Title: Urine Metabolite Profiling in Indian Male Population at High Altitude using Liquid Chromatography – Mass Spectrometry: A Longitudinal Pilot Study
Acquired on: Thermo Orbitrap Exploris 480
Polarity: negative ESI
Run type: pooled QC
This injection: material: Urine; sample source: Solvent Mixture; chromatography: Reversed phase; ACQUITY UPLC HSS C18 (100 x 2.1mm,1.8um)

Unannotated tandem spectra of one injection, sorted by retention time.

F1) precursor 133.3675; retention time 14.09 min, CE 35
[132.8674] 100

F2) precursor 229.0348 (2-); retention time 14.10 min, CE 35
[189.0567] 100
[79.9571] 79
[229.0349] 30
[189.5583] 21
[271.0637] 17
[378.1132] 11
[199.0062] 9
[185.9984] 6
[149.0784] 6
[226.3942] 4
[190.0555] 4
[81.9528] 4

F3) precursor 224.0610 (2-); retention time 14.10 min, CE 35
[224.0610] 100
[96.9597] 67
[351.1623] 31
[352.1657] 7
[226.3946] 3
[98.9555] 3
[197.0669] 2

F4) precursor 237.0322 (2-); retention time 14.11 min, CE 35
[197.0541] 100
[79.9571] 87
[96.9597] 43
[197.5558] 25
[237.0323] 19
[379.1935] 18
[229.0170] 8
[238.5784] 7
[394.1081] 7
[226.3894] 7
[287.0584] 7
[314.1521] 6
[157.0757] 6
[135.0448] 5
[199.0065] 5
[185.9984] 4
[243.0325] 4
[198.0537] 3
[149.0603] 3

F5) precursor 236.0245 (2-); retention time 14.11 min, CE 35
[197.0541] 100
[79.9570] 90
[229.0168] 36
[243.0323] 27
[101.9406] 25
[145.9304] 17
[149.0603] 12
[197.5558] 11
[163.0758] 10
[394.1085] 9
[196.0463] 8
[226.3865] 7
[287.0585] 7
[199.0065] 6
[57.0344] 6
[80.9647] 5
[230.0205] 4
[185.9987] 4
[157.0759] 4
[237.5339] 4
[314.1514] 4
[244.0355] 3
[135.0450] 3
[196.0286] 3
[196.5476] 3

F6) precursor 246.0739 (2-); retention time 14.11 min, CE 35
[246.0741] 100
[96.9597] 87
[395.1887] 33
[396.1917] 8
[79.9570] 5
[98.9555] 4

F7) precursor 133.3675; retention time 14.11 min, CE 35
[132.8674] 100

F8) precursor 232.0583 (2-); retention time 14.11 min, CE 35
[232.0585] 100
[96.9597] 46
[367.1573] 23
[157.9307] 19
[79.9570] 14
[129.9359] 13
[186.9334] 11
[141.9359] 11
[134.8648] 7
[369.1364] 7
[142.9437] 7
[80.9649] 6
[143.9516] 6
[175.9411] 5
[368.1609] 5
[132.8676] 5
[187.9418] 5
[113.9412] 3
[98.9555] 3
[226.3823] 3
[383.1519] 2
[158.9312] 2
[81.9528] 2
[130.9362] 2
[142.9363] 2
[369.1703] 2
[85.9463] 2
[97.9462] 2
[226.3991] 1

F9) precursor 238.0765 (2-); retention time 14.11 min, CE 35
[96.9597] 100
[238.0766] 66
[379.1937] 27
[79.9570] 13
[197.0541] 7
[380.1976] 6
[81.9528] 5
[197.5557] 5
[198.0537] 4
[98.9555] 4

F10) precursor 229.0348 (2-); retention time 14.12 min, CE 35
[189.0567] 100
[79.9570] 72
[229.0349] 35
[189.5583] 21
[271.0637] 16
[378.1128] 12
[199.0062] 8
[185.9986] 7
[190.0536] 6
[149.0785] 5

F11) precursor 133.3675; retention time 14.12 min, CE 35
[59.0136] 100
[87.0447] 70
[89.0240] 60
[115.0031] 53

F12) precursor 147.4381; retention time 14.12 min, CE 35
[102.9484] 100
[58.9588] 72
[59.0136] 17
[102.9333] 13
[44.9981] 9
[100.9326] 8
[99.0084] 5
[85.0292] 5
[57.0344] 4
[129.0191] 4
[87.0084] 3
[75.0086] 3
[55.0188] 3

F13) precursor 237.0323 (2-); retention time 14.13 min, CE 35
[197.0541] 100
[79.9570] 81
[96.9597] 65
[379.1937] 25
[237.0324] 25
[197.5558] 22
[238.5785] 10
[394.1081] 9
[229.0167] 8
[157.0759] 7
[287.0588] 7
[226.3891] 7
[314.1516] 4
[199.0064] 4
[81.9528] 4
[135.0447] 3
[380.1975] 3

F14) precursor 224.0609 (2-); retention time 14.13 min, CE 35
[224.0610] 100
[96.9597] 67
[351.1624] 34
[352.1656] 7
[226.3871] 4
[98.9554] 2

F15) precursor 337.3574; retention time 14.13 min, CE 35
[146.9381] 100
[102.9484] 59
[190.9280] 4
[58.9588] 3

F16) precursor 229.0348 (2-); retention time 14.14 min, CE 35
[189.0566] 100
[79.9570] 77
[229.0350] 29
[189.5583] 24
[271.0634] 18
[378.1127] 12
[199.0062] 10
[185.9986] 6
[149.0785] 5
[226.3953] 4
[81.9526] 3

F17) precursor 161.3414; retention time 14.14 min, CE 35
[125.8728] 100
[99.0447] 69
[79.9569] 43
[59.0136] 41

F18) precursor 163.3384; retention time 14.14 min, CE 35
[119.0498] 100
[127.8698] 50
[120.0449] 36

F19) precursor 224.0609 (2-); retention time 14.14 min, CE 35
[224.0610] 100
[96.9597] 65
[351.1624] 33
[352.1660] 8
[226.3824] 3
[98.9555] 2
[197.0670] 2

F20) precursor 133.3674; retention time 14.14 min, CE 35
[87.0448] 100
[59.0136] 68
[115.0397] 68
[131.8661] 47
[115.0033] 45
[57.0345] 45
[96.9695] 44

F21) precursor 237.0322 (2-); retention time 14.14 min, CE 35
[96.9597] 100
[197.0541] 95
[79.9570] 70
[379.1939] 40
[237.0324] 22
[238.5781] 21
[197.5557] 19
[226.3948] 7
[157.0758] 6
[394.1080] 6
[287.0586] 6
[229.0173] 6
[198.0536] 5
[314.1506] 4
[380.1977] 4
[185.9985] 4
[199.0067] 4
[135.0449] 3
[81.9529] 3

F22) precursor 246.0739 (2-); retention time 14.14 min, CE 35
[246.0741] 100
[96.9597] 91
[395.1887] 31
[396.1918] 9
[226.3928] 5
[98.9555] 4

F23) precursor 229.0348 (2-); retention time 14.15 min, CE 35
[189.0567] 100
[79.9570] 71
[229.0350] 31
[189.5583] 25
[271.0637] 14
[378.1136] 11
[199.0063] 10
[185.9983] 7
[149.0785] 7
[226.3833] 5
[190.0558] 4
[379.1163] 4

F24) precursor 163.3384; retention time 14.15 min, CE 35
[119.0500] 100
[127.8698] 67
[109.1324] 37

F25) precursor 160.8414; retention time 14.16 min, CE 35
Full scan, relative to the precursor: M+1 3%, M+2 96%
[160.8416] 100
[59.0137] 2
[73.0292] 1
[57.0344] 1
[125.8728] 1
[79.9569] 1
[58.0066] 1
[85.0294] 1

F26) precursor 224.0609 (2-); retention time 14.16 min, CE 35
[224.0610] 100
[96.9597] 63
[351.1623] 31
[352.1653] 7
[226.3833] 3
[98.9554] 2

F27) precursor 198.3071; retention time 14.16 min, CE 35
[162.8385] 100
[160.8415] 38

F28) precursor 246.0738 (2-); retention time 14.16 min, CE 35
[246.0741] 100
[96.9597] 92
[395.1887] 33
[226.3924] 7
[396.1919] 6
[98.9555] 4

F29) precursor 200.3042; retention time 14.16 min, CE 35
[162.8385] 100
[164.8355] 93
[139.1122] 4
[158.1181] 4

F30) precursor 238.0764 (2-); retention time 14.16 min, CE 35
[238.0767] 100
[96.9597] 95
[379.1939] 35
[380.1970] 9
[226.3854] 7
[79.9571] 4
[98.9556] 4
[197.0542] 3

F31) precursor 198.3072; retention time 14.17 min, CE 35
[162.8385] 100
[160.8415] 39
[163.8392] 3

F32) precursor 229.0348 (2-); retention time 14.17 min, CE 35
[189.0567] 100
[79.9571] 69
[229.0350] 24
[189.5583] 23
[271.0635] 17
[378.1133] 11
[199.0064] 9
[185.9987] 7
[149.0788] 5
[226.3939] 5
[190.0549] 3

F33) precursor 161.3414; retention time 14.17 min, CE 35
[59.0136] 100
[125.8729] 95
[99.0448] 51
[63.0390] 43
[50.0221] 33
[85.0291] 32
[55.9464] 31

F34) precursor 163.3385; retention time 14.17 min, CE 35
[119.0498] 100
[127.8697] 64
[125.8731] 52

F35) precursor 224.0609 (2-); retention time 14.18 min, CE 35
[224.0610] 100
[96.9598] 63
[351.1624] 34
[352.1656] 7
[226.3965] 3
[226.3807] 2
[98.9555] 2
[197.0674] 2

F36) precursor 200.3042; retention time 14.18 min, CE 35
[162.8386] 100
[164.8356] 95
[158.1181] 4

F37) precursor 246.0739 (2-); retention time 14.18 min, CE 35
[246.0741] 100
[96.9597] 86
[395.1887] 31
[396.1917] 7
[226.3854] 5
[98.9555] 3

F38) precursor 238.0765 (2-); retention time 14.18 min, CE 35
[96.9597] 100
[238.0766] 91
[379.1936] 34
[380.1971] 7
[79.9571] 5
[226.3841] 5

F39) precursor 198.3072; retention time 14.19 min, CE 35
[162.8385] 100
[160.8415] 36

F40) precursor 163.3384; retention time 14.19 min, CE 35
[119.0498] 100
[127.8698] 57
[120.0450] 57
[125.8726] 41
[75.9672] 30
[54.0263] 29
